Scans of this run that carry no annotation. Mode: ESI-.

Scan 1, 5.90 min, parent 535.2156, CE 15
{"mz": 100.079, "int": 48} / {"mz": 113.023, "int": 70} / {"mz": 193.087, "int": 77} / {"mz": 243.034, "int": 61}
{"mz": 261.766, "int": 100} / {"mz": 263.767, "int": 52} / {"mz": 285.923, "int": 68} / {"mz": 287.164, "int": 48}
{"mz": 288.054, "int": 70} / {"mz": 313.075, "int": 50} / {"mz": 329.131, "int": 52} / {"mz": 347.181, "int": 70}
{"mz": 348.187, "int": 45} / {"mz": 354.117, "int": 55} / {"mz": 384.059, "int": 50} / {"mz": 399.145, "int": 70}
{"mz": 419.080, "int": 46} / {"mz": 468.189, "int": 55} / {"mz": 479.916, "int": 52} / {"mz": 491.227, "int": 55}
{"mz": 519.213, "int": 45} / {"mz": 535.208, "int": 78}

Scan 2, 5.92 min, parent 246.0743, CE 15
{"mz": 50.910, "int": 9} / {"mz": 70.053, "int": 19} / {"mz": 93.960, "int": 13} / {"mz": 96.960, "int": 76}
{"mz": 96.982, "int": 13} / {"mz": 98.958, "int": 24} / {"mz": 102.971, "int": 39} / {"mz": 116.924, "int": 8}
{"mz": 129.035, "int": 15} / {"mz": 148.054, "int": 100} / {"mz": 150.058, "int": 22} / {"mz": 151.004, "int": 9}
{"mz": 175.041, "int": 7} / {"mz": 177.093, "int": 7} / {"mz": 179.105, "int": 12} / {"mz": 198.997, "int": 8}

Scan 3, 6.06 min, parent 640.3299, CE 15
{"mz": 126.948, "int": 52} / {"mz": 184.955, "int": 37} / {"mz": 227.935, "int": 33} / {"mz": 368.685, "int": 33}
{"mz": 385.145, "int": 31} / {"mz": 415.160, "int": 34} / {"mz": 420.105, "int": 34} / {"mz": 441.856, "int": 29}
{"mz": 443.157, "int": 37} / {"mz": 443.181, "int": 29} / {"mz": 486.161, "int": 39} / {"mz": 513.152, "int": 41}
{"mz": 541.260, "int": 73} / {"mz": 542.261, "int": 100} / {"mz": 560.170, "int": 32} / {"mz": 563.160, "int": 78}
{"mz": 593.164, "int": 48} / {"mz": 594.172, "int": 82} / {"mz": 594.184, "int": 46} / {"mz": 595.193, "int": 66}
{"mz": 596.205, "int": 29} / {"mz": 640.332, "int": 62}

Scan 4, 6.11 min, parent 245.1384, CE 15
{"mz": 79.956, "int": 2} / {"mz": 94.997, "int": 4} / {"mz": 96.960, "int": 100} / {"mz": 97.967, "int": 7}
{"mz": 134.072, "int": 3} / {"mz": 141.129, "int": 5} / {"mz": 150.036, "int": 4} / {"mz": 153.002, "int": 4}
{"mz": 154.009, "int": 6} / {"mz": 154.132, "int": 6} / {"mz": 165.129, "int": 7} / {"mz": 166.051, "int": 4}
{"mz": 172.886, "int": 3} / {"mz": 183.138, "int": 15} / {"mz": 183.888, "int": 3} / {"mz": 184.140, "int": 3}
{"mz": 185.117, "int": 36} / {"mz": 186.124, "int": 5} / {"mz": 188.119, "int": 3} / {"mz": 200.236, "int": 4}
{"mz": 201.091, "int": 9} / {"mz": 245.138, "int": 6}

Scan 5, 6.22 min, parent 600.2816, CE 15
{"mz": 96.960, "int": 6} / {"mz": 600.281, "int": 100}

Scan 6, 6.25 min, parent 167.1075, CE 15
{"mz": 135.009, "int": 99} / {"mz": 167.106, "int": 100}

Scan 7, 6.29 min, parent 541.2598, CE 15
{"mz": 85.029, "int": 1} / {"mz": 113.024, "int": 2} / {"mz": 247.169, "int": 1} / {"mz": 275.200, "int": 2}
{"mz": 335.221, "int": 2} / {"mz": 365.232, "int": 1} / {"mz": 510.239, "int": 1} / {"mz": 541.262, "int": 100}

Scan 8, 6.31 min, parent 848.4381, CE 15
{"mz": 113.023, "int": 6} / {"mz": 227.162, "int": 3} / {"mz": 383.152, "int": 7} / {"mz": 385.165, "int": 12}
{"mz": 385.938, "int": 4} / {"mz": 386.170, "int": 6} / {"mz": 391.189, "int": 2} / {"mz": 411.156, "int": 2}
{"mz": 462.180, "int": 7} / {"mz": 463.176, "int": 2} / {"mz": 474.749, "int": 2} / {"mz": 531.215, "int": 3}
{"mz": 538.186, "int": 3} / {"mz": 539.245, "int": 50} / {"mz": 540.237, "int": 4} / {"mz": 540.254, "int": 9}
{"mz": 541.262, "int": 100} / {"mz": 542.253, "int": 5} / {"mz": 542.269, "int": 14} / {"mz": 543.339, "int": 4}
{"mz": 554.251, "int": 3} / {"mz": 711.235, "int": 3}

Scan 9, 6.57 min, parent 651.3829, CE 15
{"mz": 100.040, "int": 1} / {"mz": 202.072, "int": 1} / {"mz": 448.304, "int": 1} / {"mz": 576.354, "int": 2}
{"mz": 651.383, "int": 100}

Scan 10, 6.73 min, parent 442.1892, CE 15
{"mz": 79.958, "int": 3} / {"mz": 80.967, "int": 2} / {"mz": 85.029, "int": 2} / {"mz": 96.960, "int": 5}
{"mz": 106.981, "int": 2} / {"mz": 113.023, "int": 2} / {"mz": 135.047, "int": 2} / {"mz": 171.142, "int": 1}
{"mz": 178.018, "int": 2} / {"mz": 192.035, "int": 3} / {"mz": 197.157, "int": 2} / {"mz": 224.169, "int": 2}
{"mz": 249.149, "int": 2} / {"mz": 264.092, "int": 7} / {"mz": 265.142, "int": 5} / {"mz": 333.206, "int": 7}
{"mz": 334.201, "int": 2} / {"mz": 375.145, "int": 2} / {"mz": 381.231, "int": 2} / {"mz": 383.151, "int": 2}
{"mz": 424.180, "int": 7} / {"mz": 442.189, "int": 100}

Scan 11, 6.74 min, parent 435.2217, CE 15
{"mz": 96.959, "int": 24} / {"mz": 113.026, "int": 59} / {"mz": 164.920, "int": 27} / {"mz": 183.172, "int": 12}
{"mz": 193.037, "int": 12} / {"mz": 221.158, "int": 20} / {"mz": 241.137, "int": 13} / {"mz": 257.176, "int": 13}
{"mz": 259.190, "int": 49} / {"mz": 261.143, "int": 34} / {"mz": 261.149, "int": 30} / {"mz": 263.165, "int": 31}
{"mz": 271.119, "int": 39} / {"mz": 272.126, "int": 18} / {"mz": 278.101, "int": 13} / {"mz": 286.146, "int": 15}
{"mz": 319.151, "int": 15} / {"mz": 329.103, "int": 19} / {"mz": 358.111, "int": 13} / {"mz": 373.212, "int": 18}
{"mz": 377.237, "int": 17} / {"mz": 435.222, "int": 100}

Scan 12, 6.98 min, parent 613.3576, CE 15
{"mz": 113.024, "int": 1} / {"mz": 495.332, "int": 1} / {"mz": 567.316, "int": 1} / {"mz": 568.322, "int": 1}
{"mz": 613.358, "int": 100}

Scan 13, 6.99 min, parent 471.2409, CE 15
{"mz": 96.960, "int": 8} / {"mz": 471.241, "int": 100}

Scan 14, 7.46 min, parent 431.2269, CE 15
{"mz": 77.994, "int": 19} / {"mz": 99.010, "int": 11} / {"mz": 179.000, "int": 15} / {"mz": 197.194, "int": 11}
{"mz": 207.177, "int": 15} / {"mz": 233.193, "int": 14} / {"mz": 240.209, "int": 29} / {"mz": 256.236, "int": 14}
{"mz": 287.109, "int": 15} / {"mz": 290.337, "int": 16} / {"mz": 293.242, "int": 15} / {"mz": 296.960, "int": 11}
{"mz": 313.199, "int": 12} / {"mz": 313.218, "int": 14} / {"mz": 315.214, "int": 12} / {"mz": 351.159, "int": 13}
{"mz": 355.391, "int": 17} / {"mz": 367.225, "int": 23} / {"mz": 380.760, "int": 14} / {"mz": 385.226, "int": 15}
{"mz": 389.257, "int": 17} / {"mz": 431.227, "int": 100}

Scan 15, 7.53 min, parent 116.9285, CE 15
{"mz": 99.926, "int": 78} / {"mz": 100.413, "int": 22} / {"mz": 101.930, "int": 30} / {"mz": 116.928, "int": 100}

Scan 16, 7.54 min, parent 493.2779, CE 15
{"mz": 113.024, "int": 11} / {"mz": 147.031, "int": 17} / {"mz": 183.103, "int": 14} / {"mz": 190.912, "int": 13}
{"mz": 233.157, "int": 11} / {"mz": 255.174, "int": 11} / {"mz": 315.196, "int": 20} / {"mz": 317.246, "int": 11}
{"mz": 318.255, "int": 20} / {"mz": 319.236, "int": 15} / {"mz": 319.752, "int": 11} / {"mz": 329.206, "int": 12}
{"mz": 329.231, "int": 11} / {"mz": 338.055, "int": 13} / {"mz": 360.259, "int": 13} / {"mz": 413.229, "int": 13}
{"mz": 415.120, "int": 12} / {"mz": 427.214, "int": 16} / {"mz": 430.219, "int": 16} / {"mz": 431.059, "int": 14}
{"mz": 449.196, "int": 11} / {"mz": 493.275, "int": 100}

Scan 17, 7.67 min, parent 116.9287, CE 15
{"mz": 99.926, "int": 100} / {"mz": 100.090, "int": 21} / {"mz": 101.333, "int": 10} / {"mz": 116.928, "int": 21}

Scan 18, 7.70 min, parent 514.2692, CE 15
{"mz": 116.928, "int": 23} / {"mz": 179.887, "int": 15} / {"mz": 199.112, "int": 13} / {"mz": 229.125, "int": 13}
{"mz": 236.172, "int": 31} / {"mz": 273.954, "int": 12} / {"mz": 284.740, "int": 11} / {"mz": 311.168, "int": 28}
{"mz": 317.876, "int": 16} / {"mz": 331.189, "int": 11} / {"mz": 365.288, "int": 14} / {"mz": 381.218, "int": 15}
{"mz": 411.263, "int": 11} / {"mz": 432.313, "int": 22} / {"mz": 433.312, "int": 100} / {"mz": 446.286, "int": 19}
{"mz": 448.304, "int": 24} / {"mz": 449.227, "int": 11} / {"mz": 449.312, "int": 18} / {"mz": 471.311, "int": 20}
{"mz": 479.391, "int": 23} / {"mz": 514.266, "int": 41}

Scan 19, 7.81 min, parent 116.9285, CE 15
{"mz": 99.927, "int": 100} / {"mz": 100.927, "int": 30} / {"mz": 116.928, "int": 72} / {"mz": 116.931, "int": 23}

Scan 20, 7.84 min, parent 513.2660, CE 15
{"mz": 109.064, "int": 13} / {"mz": 197.053, "int": 13} / {"mz": 211.137, "int": 13} / {"mz": 221.152, "int": 16}
{"mz": 223.903, "int": 20} / {"mz": 365.197, "int": 50} / {"mz": 377.003, "int": 16} / {"mz": 379.102, "int": 14}
{"mz": 395.014, "int": 15} / {"mz": 395.250, "int": 14} / {"mz": 421.833, "int": 16} / {"mz": 433.313, "int": 40}
{"mz": 445.296, "int": 100} / {"mz": 446.296, "int": 31} / {"mz": 447.198, "int": 23} / {"mz": 447.291, "int": 27}
{"mz": 447.301, "int": 15} / {"mz": 448.272, "int": 16} / {"mz": 450.267, "int": 33} / {"mz": 467.267, "int": 23}
{"mz": 473.311, "int": 15} / {"mz": 513.263, "int": 13}

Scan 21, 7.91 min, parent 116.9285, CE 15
{"mz": 82.060, "int": 39} / {"mz": 83.932, "int": 22} / {"mz": 83.991, "int": 16} / {"mz": 99.926, "int": 100}
{"mz": 116.925, "int": 16}

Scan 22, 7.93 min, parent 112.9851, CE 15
{"mz": 56.284, "int": 46} / {"mz": 99.924, "int": 100} / {"mz": 106.362, "int": 51}

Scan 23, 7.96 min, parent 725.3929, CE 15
{"mz": 119.033, "int": 22} / {"mz": 131.036, "int": 52} / {"mz": 221.063, "int": 32} / {"mz": 258.917, "int": 18}
{"mz": 354.829, "int": 39} / {"mz": 377.819, "int": 28} / {"mz": 412.971, "int": 57} / {"mz": 436.184, "int": 53}
{"mz": 469.315, "int": 30} / {"mz": 471.111, "int": 28} / {"mz": 510.674, "int": 27} / {"mz": 557.033, "int": 53}
{"mz": 568.679, "int": 33} / {"mz": 571.628, "int": 91} / {"mz": 572.288, "int": 25} / {"mz": 590.382, "int": 25}
{"mz": 601.043, "int": 64} / {"mz": 601.931, "int": 47} / {"mz": 602.745, "int": 20} / {"mz": 641.802, "int": 31}
{"mz": 666.442, "int": 43} / {"mz": 725.393, "int": 100}

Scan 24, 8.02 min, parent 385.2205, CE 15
{"mz": 67.947, "int": 38} / {"mz": 84.868, "int": 24} / {"mz": 112.986, "int": 34} / {"mz": 136.892, "int": 32}
{"mz": 137.909, "int": 25} / {"mz": 148.900, "int": 45} / {"mz": 183.009, "int": 25} / {"mz": 186.876, "int": 34}
{"mz": 199.845, "int": 27} / {"mz": 226.867, "int": 37} / {"mz": 233.137, "int": 54} / {"mz": 239.147, "int": 25}
{"mz": 279.691, "int": 24} / {"mz": 287.183, "int": 59} / {"mz": 299.130, "int": 36} / {"mz": 307.065, "int": 25}
{"mz": 315.144, "int": 41} / {"mz": 315.196, "int": 58} / {"mz": 318.779, "int": 100} / {"mz": 326.203, "int": 66}
{"mz": 385.224, "int": 25}

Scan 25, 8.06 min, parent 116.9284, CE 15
{"mz": 99.925, "int": 100} / {"mz": 100.925, "int": 13} / {"mz": 102.933, "int": 7} / {"mz": 116.929, "int": 35}

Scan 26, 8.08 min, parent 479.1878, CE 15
{"mz": 57.916, "int": 19} / {"mz": 138.907, "int": 24} / {"mz": 143.895, "int": 18} / {"mz": 146.938, "int": 29}
{"mz": 157.124, "int": 19} / {"mz": 185.009, "int": 29} / {"mz": 201.900, "int": 17} / {"mz": 203.027, "int": 16}
{"mz": 206.896, "int": 100} / {"mz": 214.101, "int": 13} / {"mz": 229.181, "int": 15} / {"mz": 235.171, "int": 19}
{"mz": 255.230, "int": 24} / {"mz": 256.830, "int": 12} / {"mz": 274.881, "int": 14} / {"mz": 301.809, "int": 15}
{"mz": 315.039, "int": 13} / {"mz": 399.005, "int": 19} / {"mz": 416.315, "int": 22} / {"mz": 420.719, "int": 15}
{"mz": 444.680, "int": 13} / {"mz": 476.570, "int": 27}

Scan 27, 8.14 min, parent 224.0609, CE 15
{"mz": 96.960, "int": 100} / {"mz": 97.958, "int": 34} / {"mz": 177.324, "int": 41} / {"mz": 198.070, "int": 19}

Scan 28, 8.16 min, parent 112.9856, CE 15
{"mz": 99.924, "int": 100}

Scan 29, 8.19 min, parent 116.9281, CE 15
{"mz": 81.995, "int": 26} / {"mz": 99.923, "int": 73} / {"mz": 99.927, "int": 100} / {"mz": 100.080, "int": 24}
{"mz": 100.925, "int": 27} / {"mz": 116.928, "int": 27}

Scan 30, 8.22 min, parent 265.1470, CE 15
{"mz": 96.960, "int": 48} / {"mz": 110.941, "int": 18} / {"mz": 154.932, "int": 18} / {"mz": 159.893, "int": 88}
{"mz": 222.035, "int": 16} / {"mz": 265.145, "int": 100}

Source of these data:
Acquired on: Waters SYNAPT G2-S
